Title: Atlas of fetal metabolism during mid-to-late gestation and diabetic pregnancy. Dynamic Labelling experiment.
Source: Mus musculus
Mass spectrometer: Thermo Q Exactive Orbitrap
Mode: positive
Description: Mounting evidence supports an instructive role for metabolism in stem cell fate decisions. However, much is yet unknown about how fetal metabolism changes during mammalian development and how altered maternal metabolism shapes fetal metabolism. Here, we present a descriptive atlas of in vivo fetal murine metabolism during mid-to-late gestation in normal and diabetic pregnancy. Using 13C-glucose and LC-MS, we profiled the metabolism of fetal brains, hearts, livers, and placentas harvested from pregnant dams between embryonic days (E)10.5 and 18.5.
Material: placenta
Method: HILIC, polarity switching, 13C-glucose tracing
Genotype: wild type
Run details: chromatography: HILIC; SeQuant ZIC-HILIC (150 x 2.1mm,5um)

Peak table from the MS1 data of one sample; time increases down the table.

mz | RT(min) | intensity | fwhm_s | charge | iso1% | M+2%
784.157 | 9.23 | 3.4e4 | 20 | - | - | -
634.161 | 9.23 | 3.3e4 | 13 | - | - | -
380.857 | 9.23 | 2.2e4 | 17 | - | - | -
305.000 | 9.23 | 2.2e4 | 20 | - | - | -
262.906 | 9.23 | 2.1e4 | 20 | - | - | -
84.045 | 9.23 | 2.0e4 | 59 | - | - | -
305.948 | 9.23 | 1.3e4 | 20 | - | - | -
278.909 | 9.23 | 1.3e4 | 17 | - | - | -
116.107 | 9.23 | 1.1e4 | 16 | - | - | -
182.084 | 9.23 | 1.0e4 | 42 | - | - | -
494.105 | 9.23 | 9.9e3 | 13 | - | - | -
127.075 | 9.23 | 8.7e3 | 93 | - | - | -
142.948 | 9.29 | 7.0e4 | 29 | - | - | -
178.992 | 9.29 | 1.9e4 | 13 | - | - | -
300.891 | 9.29 | 1.3e4 | 23 | - | - | -
271.068 | 9.29 | 1.3e4 | 13 | - | - | -
389.131 | 9.29 | 1.2e4 | 13 | - | - | -
447.067 | 9.34 | 1.1e5 | 16 | - | - | -
88.076 | 9.34 | 1.0e5 | 77 | - | - | -
112.051 | 9.34 | 8.8e4 | 26 | - | - | -
562.153 | 9.34 | 7.2e4 | 13 | - | - | -
346.040 | 9.34 | 6.7e4 | 16 | - | - | -
631.148 | 9.34 | 6.1e4 | 16 | - | - | -
112.108 | 9.34 | 1.9e4 | 56 | - | - | -
354.035 | 9.34 | 1.1e4 | 20 | - | - | -
766.145 | 9.34 | 1.0e4 | 23 | - | - | -
119.085 | 9.34 | 7.4e3 | 30 | - | - | -
205.155 | 9.40 | 1.0e5 | 16 | - | - | -
217.129 | 9.40 | 2.1e4 | 16 | - | - | -
340.181 | 9.40 | 1.7e4 | 13 | - | - | -
285.120 | 9.40 | 1.6e4 | 33 | - | - | -
189.134 | 9.40 | 1.4e4 | 29 | - | - | -
808.246 | 9.40 | 1.4e4 | 20 | - | - | -
225.015 | 9.40 | 1.3e4 | 20 | - | - | -
280.935 | 9.40 | 1.0e4 | 80 | - | - | -
300.191 | 9.40 | 9.0e3 | 13 | - | - | -
329.004 | 9.40 | 8.5e3 | 26 | - | - | -
277.139 | 9.40 | 7.4e3 | 13 | - | - | -
246.036 | 9.40 | 5.6e3 | 16 | - | - | -
81.070 | 9.40 | 4.8e3 | 49 | - | - | -
219.005 | 9.45 | 1.5e5 | 16 | 1 | 13 | -
315.185 | 9.45 | 1.3e5 | 16 | - | - | -
689.209 | 9.45 | 1.3e5 | 23 | 1 | 29 | 9
313.029 | 9.45 | 8.2e4 | 16 | - | - | -
297.175 | 9.45 | 4.9e4 | 16 | - | - | -
273.036 | 9.45 | 4.6e4 | 20 | - | - | -
237.015 | 9.45 | 4.4e4 | 13 | - | - | -
147.113 | 9.45 | 4.1e4 | 16 | - | - | -
310.113 | 9.45 | 3.5e4 | 13 | - | - | -
331.147 | 9.45 | 3.4e4 | 13 | - | - | -
273.143 | 9.45 | 3.4e4 | 13 | - | - | -
301.169 | 9.45 | 2.7e4 | 16 | - | - | -
140.995 | 9.45 | 2.1e4 | 13 | - | - | -
189.123 | 9.45 | 2.0e4 | 16 | - | - | -
265.111 | 9.45 | 1.9e4 | 23 | - | - | -
296.153 | 9.45 | 1.9e4 | 13 | - | - | -
444.269 | 9.45 | 1.8e4 | 16 | - | - | -
181.008 | 9.45 | 1.7e4 | 16 | - | - | -
122.071 | 9.45 | 1.4e4 | 20 | - | - | -
312.175 | 9.45 | 1.3e4 | 13 | - | - | -
667.227 | 9.51 | 4.8e4 | 26 | 1 | 29 | -
191.066 | 9.51 | 3.8e4 | 16 | - | - | -
520.252 | 9.51 | 3.2e4 | 16 | - | - | -
325.112 | 9.51 | 3.0e4 | 23 | - | - | -
649.217 | 9.51 | 2.4e4 | 20 | 1 | 31 | -
112.116 | 9.51 | 2.0e4 | 46 | - | - | -
303.047 | 9.51 | 1.6e4 | 16 | - | - | -
729.231 | 9.51 | 1.3e4 | 16 | - | - | -
316.032 | 9.51 | 1.2e4 | 13 | - | - | -
231.011 | 9.51 | 1.2e4 | 30 | - | - | -
314.180 | 9.51 | 9.6e3 | 16 | - | - | -
119.085 | 9.51 | 7.9e3 | 13 | - | - | -
108.081 | 9.51 | 6.1e3 | 54 | - | - | -
135.076 | 9.51 | 5.6e3 | 64 | - | - | -
350.228 | 9.56 | 1.1e5 | 16 | 1 | 19 | -
684.254 | 9.56 | 1.0e5 | 23 | 1 | 31 | 7
205.118 | 9.56 | 5.1e4 | 13 | - | - | -
117.102 | 9.56 | 4.4e4 | 16 | - | - | -
551.966 | 9.56 | 3.9e4 | 23 | - | - | -
649.021 | 9.56 | 3.1e4 | 16 | - | - | -
356.248 | 9.56 | 2.4e4 | 16 | - | - | -
638.204 | 9.56 | 2.2e4 | 16 | - | - | -
265.008 | 9.56 | 2.1e4 | 16 | - | - | -
487.164 | 9.56 | 2.0e4 | 20 | - | - | -
638.329 | 9.56 | 2.0e4 | 13 | - | - | -
506.097 | 9.56 | 1.6e4 | 19 | - | - | -
589.950 | 9.56 | 1.5e4 | 20 | - | - | -
302.063 | 9.56 | 1.4e4 | 20 | - | - | -
638.078 | 9.56 | 1.4e4 | 20 | - | - | -
729.518 | 9.56 | 1.3e4 | 13 | - | - | -
342.138 | 9.56 | 1.2e4 | 20 | - | - | -
212.071 | 9.56 | 1.2e4 | 30 | - | - | -
671.002 | 9.56 | 1.0e4 | 19 | - | - | -
705.182 | 9.56 | 9.1e3 | 20 | - | - | -
130.123 | 9.56 | 8.6e3 | 23 | - | - | -
741.070 | 9.56 | 7.9e3 | 13 | - | - | -
666.243 | 9.56 | 7.7e3 | 20 | - | - | -
101.060 | 9.56 | 7.5e3 | 66 | - | - | -
234.133 | 9.56 | 7.1e3 | 26 | - | - | -
173.092 | 9.56 | 6.9e3 | 39 | - | - | -
210.113 | 9.56 | 5.5e3 | 16 | - | - | -
484.115 | 9.61 | 1.7e5 | 19 | 1 | 17 | 9
258.110 | 9.61 | 1.6e5 | 13 | 1 | 7 | -
584.087 | 9.61 | 1.4e5 | 13 | 1 | 19 | -
214.098 | 9.61 | 1.3e5 | 29 | - | - | -
243.026 | 9.61 | 1.2e5 | 26 | 1 | 8 | -
136.062 | 9.61 | 1.2e5 | 77 | - | - | -
422.035 | 9.61 | 9.4e4 | 16 | - | - | -
589.043 | 9.61 | 9.2e4 | 19 | 1 | 19 | -
160.133 | 9.61 | 8.2e4 | 26 | - | - | -
282.278 | 9.61 | 6.6e4 | 16 | 1 | 16 | -
97.029 | 9.61 | 4.8e4 | 16 | - | - | -
912.003 | 9.61 | 4.0e4 | 13 | - | - | -
567.968 | 9.61 | 3.4e4 | 16 | - | - | -
204.123 | 9.61 | 3.2e4 | 20 | - | - | -
567.061 | 9.61 | 2.6e4 | 13 | - | - | -
212.111 | 9.61 | 2.4e4 | 29 | - | - | -
274.971 | 9.61 | 2.2e4 | 13 | - | - | -
212.075 | 9.61 | 2.1e4 | 19 | - | - | -
719.089 | 9.61 | 1.8e4 | 13 | - | - | -
638.454 | 9.61 | 1.8e4 | 19 | - | - | -
545.958 | 9.61 | 1.6e4 | 16 | - | - | -
292.982 | 9.61 | 1.4e4 | 13 | - | - | -
307.032 | 9.61 | 1.4e4 | 13 | - | - | -
590.108 | 9.61 | 1.4e4 | 13 | - | - | -
146.117 | 9.61 | 1.2e4 | 100 | - | - | -
708.079 | 9.61 | 1.1e4 | 13 | - | - | -
198.124 | 9.61 | 9.6e3 | 110 | - | - | -
256.263 | 9.61 | 7.6e3 | 23 | - | - | -
155.070 | 9.61 | 7.4e3 | 56 | - | - | -
227.065 | 9.61 | 6.9e3 | 20 | - | - | -
110.097 | 9.61 | 6.8e3 | 67 | - | - | -
96.045 | 9.61 | 6.7e3 | 36 | - | - | -
239.148 | 9.61 | 6.0e3 | 46 | - | - | -
370.185 | 9.61 | 4.8e3 | 26 | - | - | -
163.075 | 9.61 | 4.7e3 | 26 | - | - | -
426.990 | 9.67 | 5.5e4 | 20 | - | - | -
774.232 | 9.67 | 2.6e4 | 13 | - | - | -
611.024 | 9.67 | 2.5e4 | 19 | - | - | -
450.126 | 9.67 | 2.1e4 | 13 | - | - | -
892.288 | 9.67 | 1.5e4 | 30 | - | - | -
546.028 | 9.67 | 9.1e3 | 13 | - | - | -
218.110 | 9.67 | 7.1e3 | 74 | - | - | -
183.101 | 9.67 | 6.8e3 | 29 | - | - | -
380.173 | 9.67 | 6.2e3 | 19 | - | - | -
176.092 | 9.67 | 6.2e3 | 54 | - | - | -
244.133 | 9.67 | 5.4e3 | 33 | - | - | -
364.064 | 9.72 | 1.8e5 | 16 | - | - | -
100.112 | 9.72 | 1.8e5 | 26 | 1 | 8 | -
618.072 | 9.72 | 1.7e5 | 20 | - | - | -
617.947 | 9.72 | 1.7e5 | 20 | - | - | -
617.822 | 9.72 | 1.2e5 | 16 | 2 | 57 | -
618.198 | 9.72 | 1.2e5 | 20 | - | - | -
706.224 | 9.72 | 1.2e5 | 20 | - | - | -
706.081 | 9.72 | 1.1e5 | 20 | - | - | -
705.938 | 9.72 | 1.0e5 | 16 | - | - | -
706.367 | 9.72 | 8.7e4 | 16 | - | - | -
134.045 | 9.72 | 7.5e4 | 13 | - | - | -
617.696 | 9.72 | 5.5e4 | 20 | - | - | -
706.511 | 9.72 | 4.8e4 | 16 | - | - | -
618.448 | 9.72 | 4.4e4 | 16 | - | - | -
823.594 | 9.72 | 4.1e4 | 16 | - | - | -
366.096 | 9.72 | 4.0e4 | 13 | - | - | -
823.426 | 9.72 | 3.4e4 | 16 | 3 | 102 | -
706.654 | 9.72 | 3.2e4 | 16 | - | - | -
823.928 | 9.72 | 3.0e4 | 16 | - | - | -
705.795 | 9.72 | 2.8e4 | 23 | 1 | 52 | -
988.112 | 9.72 | 2.6e4 | 16 | - | - | -
988.313 | 9.72 | 2.3e4 | 20 | - | - | -
83.086 | 9.72 | 1.7e4 | 26 | - | - | -
618.573 | 9.72 | 1.3e4 | 23 | - | - | -
870.306 | 9.72 | 6.5e3 | 13 | - | - | -
240.170 | 9.72 | 5.8e3 | 23 | - | - | -
152.057 | 9.78 | 6.3e4 | 16 | - | - | -
386.046 | 9.78 | 4.9e4 | 13 | - | - | -
405.161 | 9.78 | 4.2e4 | 13 | - | - | -
359.084 | 9.78 | 3.3e4 | 16 | - | - | -
176.037 | 9.78 | 2.8e4 | 13 | - | - | -
221.149 | 9.78 | 2.5e4 | 13 | - | - | -
813.593 | 9.78 | 1.6e4 | 13 | - | - | -
987.911 | 9.78 | 1.4e4 | 13 | - | - | -
813.777 | 9.78 | 1.3e4 | 33 | - | - | -
988.513 | 9.78 | 1.3e4 | 20 | - | - | -
813.686 | 9.78 | 1.0e4 | 20 | - | - | -
596.059 | 9.78 | 1.0e4 | 20 | - | - | -
549.509 | 9.78 | 7.3e3 | 13 | - | - | -
262.906 | 9.78 | 6.9e3 | 23 | - | - | -
206.055 | 9.78 | 6.3e3 | 17 | - | - | -
261.037 | 9.83 | 1.8e5 | 13 | - | - | -
248.076 | 9.83 | 1.2e5 | 13 | - | - | -
449.076 | 9.83 | 3.2e4 | 13 | - | - | -
452.144 | 9.83 | 3.0e4 | 13 | - | - | -
122.081 | 9.83 | 1.7e4 | 474 | - | - | -
681.211 | 9.83 | 1.2e4 | 16 | - | - | -
219.134 | 9.83 | 1.1e4 | 13 | - | - | -
290.072 | 9.83 | 8.5e3 | 89 | - | - | -
127.039 | 9.89 | 1.3e5 | 13 | - | - | -
98.985 | 9.89 | 1.1e5 | 13 | - | - | -
225.015 | 9.89 | 1.0e5 | 13 | - | - | -
243.074 | 9.89 | 7.4e4 | 20 | - | - | -
